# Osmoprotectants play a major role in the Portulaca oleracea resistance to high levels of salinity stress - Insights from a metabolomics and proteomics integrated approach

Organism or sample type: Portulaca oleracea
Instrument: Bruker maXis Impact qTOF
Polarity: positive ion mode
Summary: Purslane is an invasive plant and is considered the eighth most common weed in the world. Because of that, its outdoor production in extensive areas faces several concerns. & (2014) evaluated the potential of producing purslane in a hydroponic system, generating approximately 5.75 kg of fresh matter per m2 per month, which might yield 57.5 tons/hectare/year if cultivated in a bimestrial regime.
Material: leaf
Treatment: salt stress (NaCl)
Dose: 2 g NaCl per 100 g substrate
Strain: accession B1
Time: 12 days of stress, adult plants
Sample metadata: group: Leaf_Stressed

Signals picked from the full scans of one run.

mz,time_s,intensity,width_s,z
142.0,98,1.6e3,7,-
325.1,102,2.1e3,4,-
522.2,102,2.6e3,3,-
119.1,103,1.5e3,9,-
527.2,103,1.8e3,4,-
275.1,105,2.2e3,3,-
150.1,106,2.1e3,4,-
622.2,118,1.4e3,6,-
142.0,119,1.9e3,22,-
119.1,120,1.6e3,10,-
159.0,128,1.2e3,3,-
203.0,134,1.1e3,2,-
142.0,136,1.7e3,24,-
119.1,138,2.0e3,16,-
142.0,148,1.7e3,24,-
225.1,148,1.2e3,2,-
149.0,149,1.8e3,34,-
535.9,151,1.8e3,7,-
142.0,152,1.3e3,3,-
409.0,152,2.4e3,10,-
615.0,153,1.9e3,7,-
211.1,154,1.6e3,2,-
292.0,154,1.9e3,8,-
631.0,155,1.5e3,4,-
308.0,155,1.4e3,3,-
441.0,155,1.6e3,7,-
119.1,157,1.6e3,11,-
142.0,163,1.5e3,2,-
243.0,166,1.9e3,7,-
169.0,167,1.9e3,5,-
119.1,171,1.4e3,2,-
203.0,175,1.1e3,3,-
142.0,176,1.6e3,5,-
119.1,177,1.5e3,12,-
142.0,192,1.6e3,17,-
203.0,192,1.2e3,3,-
119.1,193,1.3e3,7,-
142.0,198,2.0e3,4,-
119.1,204,1.5e3,13,-
142.0,212,1.5e3,9,-
